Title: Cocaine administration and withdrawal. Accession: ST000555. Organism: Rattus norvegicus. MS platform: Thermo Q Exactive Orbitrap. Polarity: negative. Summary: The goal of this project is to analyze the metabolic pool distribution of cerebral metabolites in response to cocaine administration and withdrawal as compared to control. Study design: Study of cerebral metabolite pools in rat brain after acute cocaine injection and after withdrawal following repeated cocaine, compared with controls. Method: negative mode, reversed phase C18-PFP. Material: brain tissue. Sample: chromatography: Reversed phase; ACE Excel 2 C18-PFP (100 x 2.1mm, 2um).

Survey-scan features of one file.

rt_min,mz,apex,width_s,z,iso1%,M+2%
5.88,690.8,1.8e4,5,-,-,-
5.88,864.1,1.6e4,6,-,-,-
5.88,983.0,7.0e3,4,-,-,-
5.88,825.8,6.6e3,2,-,-,-
5.88,668.6,6.2e3,5,-,-,-
5.88,681.5,6.1e3,4,-,-,-
5.89,955.1,1.5e4,6,-,-,-
5.89,931.5,1.5e4,3,1,86,-
5.89,870.4,1.3e4,8,-,-,-
5.89,934.1,1.3e4,3,-,-,-
5.89,596.6,1.2e4,6,-,-,-
5.89,706.5,1.1e4,9,-,-,-
5.89,752.4,8.0e3,7,-,-,-
5.90,899.6,3.0e4,8,-,-,-
5.90,596.1,2.5e4,2,-,-,-
5.90,368.3,2.5e4,2,1,39,-
5.90,582.1,1.9e4,3,-,-,-
5.90,959.4,1.6e4,6,-,-,-
5.90,932.0,1.2e4,3,-,-,-
5.90,743.6,8.6e3,6,-,-,-
5.90,462.5,8.0e3,5,-,-,-
5.90,906.8,6.7e3,3,-,-,-
5.90,215.2,6.4e3,5,-,-,-
5.90,840.9,6.4e3,3,-,-,-
5.90,429.5,6.0e3,3,-,-,-
5.90,858.8,3.5e4,4,-,-,-
5.90,856.7,1.4e4,11,-,-,-
5.90,382.3,1.1e4,4,-,-,-
5.90,683.5,5.7e3,4,-,-,-
5.91,898.0,2.2e4,3,-,-,-
5.91,953.2,1.3e4,6,-,-,-
5.91,742.7,1.1e4,9,-,-,-
5.91,676.9,1.0e4,9,1,55,-
5.91,795.0,9.1e3,8,-,-,-
5.91,715.7,8.7e3,14,-,-,-
5.91,820.9,6.7e3,4,-,-,-
5.92,901.3,3.2e4,16,-,-,-
5.92,717.6,3.1e4,32,-,-,-
5.92,884.2,2.4e4,9,-,-,-
5.92,897.1,2.3e4,15,-,-,-
5.92,966.6,1.3e4,3,-,-,-
5.92,829.6,1.3e4,6,-,-,-
5.92,337.4,1.2e4,3,-,-,-
5.92,938.2,1.2e4,6,-,-,-
5.92,709.5,1.0e4,2,-,-,-
5.92,920.3,9.2e3,3,-,-,-
5.92,617.0,7.4e3,2,-,-,-
5.93,909.6,1.9e4,2,-,-,-
5.93,908.3,1.7e4,8,-,-,-
5.93,433.4,1.6e4,3,-,-,-
5.93,763.6,1.1e4,2,-,-,-
5.93,701.7,9.6e3,8,-,-,-
5.93,434.5,8.8e3,5,-,-,-
5.93,448.5,7.2e3,9,-,-,-
5.93,401.5,6.7e3,5,-,-,-
5.93,542.3,6.6e3,2,-,-,-
5.93,691.9,1.7e4,3,-,-,-
5.93,844.7,1.5e4,2,-,-,-
5.93,845.8,1.4e4,3,-,-,-
5.93,929.0,1.4e4,2,-,-,-
5.93,828.7,1.2e4,10,-,-,-
5.93,869.8,1.1e4,4,-,-,-
5.93,852.5,1.1e4,8,-,-,-
5.93,241.3,1.1e4,4,-,-,-
5.93,982.1,1.0e4,4,-,-,-
5.93,973.2,1.0e4,2,-,-,-
5.93,969.8,8.4e3,4,-,-,-
5.93,574.6,6.8e3,13,-,-,-
5.93,640.4,6.2e3,3,-,-,-
5.94,931.2,2.2e4,4,-,-,-
5.94,883.4,1.7e4,4,-,-,-
5.94,620.1,1.4e4,3,-,-,-
5.94,812.8,1.4e4,8,-,-,-
5.94,796.6,1.3e4,5,-,-,-
5.94,667.5,9.9e3,10,-,-,-
5.94,985.7,9.8e3,8,-,-,-
5.94,512.5,7.9e3,4,-,-,-
5.94,336.5,7.7e3,4,-,-,-
5.95,955.8,2.3e4,6,-,-,-
5.95,913.4,1.8e4,5,-,-,-
5.95,975.9,1.3e4,4,-,-,-
5.95,700.8,1.2e4,6,-,-,-
5.95,824.6,1.2e4,4,1,37,-
5.95,605.7,8.6e3,3,-,-,-
5.95,393.9,6.4e3,7,-,-,-
5.95,780.8,6.2e3,4,-,-,-
5.95,700.4,6.2e3,2,-,-,-
5.95,398.5,5.9e3,5,-,-,-
5.95,402.5,5.9e3,2,-,-,-
5.95,376.4,3.1e4,3,-,-,-
5.95,917.2,2.7e4,7,-,-,-
5.95,638.9,1.7e4,6,-,-,-
5.95,944.0,1.6e4,8,-,-,-
5.95,986.1,1.5e4,4,-,-,-
5.95,927.5,1.4e4,3,-,-,-
5.95,971.9,1.3e4,14,-,-,-
5.95,940.9,1.2e4,4,-,-,-
5.95,964.2,1.2e4,3,-,-,-
5.95,805.9,1.1e4,3,-,-,-
5.95,977.3,1.1e4,7,-,-,-
5.95,893.2,1.1e4,5,-,-,-
5.95,880.6,1.0e4,4,-,-,-
5.95,617.8,9.2e3,3,-,-,-
5.95,618.9,8.6e3,3,-,-,-
5.95,982.5,8.5e3,4,-,-,-
5.95,545.6,7.3e3,2,-,-,-
5.95,520.5,6.1e3,6,-,-,-
5.95,407.4,5.8e3,5,-,-,-
5.96,690.2,1.7e4,7,-,-,-
5.96,422.3,1.5e4,3,-,-,-
5.96,919.2,1.3e4,8,-,-,-
5.96,689.3,1.2e4,4,-,-,-
5.96,773.6,1.2e4,9,-,-,-
5.96,733.9,1.1e4,3,-,-,-
5.96,405.3,1.1e4,3,-,-,-
5.96,423.4,1.0e4,4,-,-,-
5.96,906.2,9.0e3,4,-,-,-
5.96,921.7,7.9e3,6,-,-,-
5.96,678.4,7.7e3,2,-,-,-
5.96,364.4,7.6e3,7,-,-,-
5.96,606.8,7.5e3,9,-,-,-
5.96,302.3,7.0e3,2,-,-,-
5.96,852.8,6.8e3,5,-,-,-
5.96,671.6,6.2e3,6,-,-,-
5.96,451.5,6.1e3,6,-,-,-
5.96,794.1,6.0e3,3,-,-,-
5.97,408.6,2.5e4,3,-,-,-
5.97,730.1,2.4e4,15,-,-,-
5.97,972.4,1.8e4,3,-,-,-
5.97,299.4,1.8e4,3,-,-,-
5.97,864.4,1.5e4,4,-,-,-
5.97,667.1,1.1e4,9,-,-,-
5.97,994.9,1.1e4,6,1,90,-
5.97,356.5,1.1e4,4,-,-,-
5.97,963.0,1.0e4,5,-,-,-
5.97,519.5,9.8e3,10,-,-,-
5.97,183.3,9.0e3,6,-,-,-
5.97,999.1,7.4e3,3,-,-,-
5.97,939.7,1.9e4,3,-,-,-
5.97,823.2,1.3e4,3,-,-,-
5.97,983.9,1.0e4,2,1,97,-
5.97,360.5,1.0e4,2,-,-,-
5.98,595.6,2.4e4,6,-,-,-
5.98,913.2,2.3e4,5,-,-,-
5.98,282.7,2.1e4,3,-,-,-
5.98,958.9,2.0e4,9,-,-,-
5.98,452.4,1.7e4,4,-,-,-
5.98,636.8,1.0e4,6,-,-,-
5.98,894.2,1.0e4,3,-,-,-
5.98,970.5,1.0e4,3,-,-,-
5.98,730.8,8.1e3,6,-,-,-
5.98,991.9,8.0e3,9,-,-,-
5.98,813.7,7.4e3,7,-,-,-
5.98,567.4,7.2e3,4,-,-,-
5.98,920.2,7.1e3,3,1,91,-
5.98,745.6,6.8e3,7,1,72,-
5.98,841.9,6.4e3,6,-,-,-
5.98,670.8,5.8e3,6,-,-,-
5.99,900.2,2.8e4,16,-,-,-
5.99,854.6,2.4e4,11,-,-,-
5.99,355.4,2.3e4,3,-,-,-
5.99,666.1,2.2e4,6,-,-,-
5.99,679.5,1.8e4,2,-,-,-
5.99,943.0,1.5e4,6,-,-,-
5.99,566.2,1.1e4,3,-,-,-
5.99,795.4,1.1e4,6,-,-,-
5.99,933.8,1.0e4,3,-,-,-
5.99,453.4,8.8e3,4,-,-,-
5.99,841.2,7.5e3,3,-,-,-
5.99,974.8,7.2e3,5,-,-,-
5.99,668.6,7.1e3,3,-,-,-
5.99,710.4,6.1e3,4,-,-,-
5.99,189.1,5.7e3,8,-,-,-
6.00,396.4,2.8e4,5,-,-,-
6.00,917.4,2.0e4,5,-,-,-
6.00,851.3,1.4e4,10,-,-,-
6.00,932.3,1.2e4,6,-,-,-
6.00,784.5,1.1e4,3,-,-,-
6.00,923.6,9.3e3,4,-,-,-
6.00,371.0,8.8e3,2,-,-,-
6.00,732.6,8.4e3,13,-,-,-
6.00,951.6,7.9e3,2,-,-,-
6.00,801.7,7.9e3,3,1,63,-
6.00,950.0,6.1e3,9,-,-,-
6.00,395.5,3.8e4,4,-,-,-
6.00,782.6,2.5e4,3,-,-,-
6.00,969.5,1.2e4,5,-,-,-
6.00,435.3,9.9e3,3,-,-,-
6.00,169.1,8.8e3,2,-,-,-
6.00,838.2,8.5e3,3,-,-,-
6.00,401.0,7.2e3,3,-,-,-
6.00,705.4,6.7e3,4,-,-,-
6.00,566.6,6.2e3,3,-,-,-
6.01,854.1,1.6e4,7,-,-,-
6.01,883.4,1.6e4,2,-,-,-
6.01,882.5,1.6e4,3,-,-,-
6.01,822.7,1.2e4,3,-,-,-
6.01,963.3,8.8e3,3,-,-,-
6.01,973.9,8.5e3,6,-,-,-
6.01,744.0,8.4e3,6,-,-,-
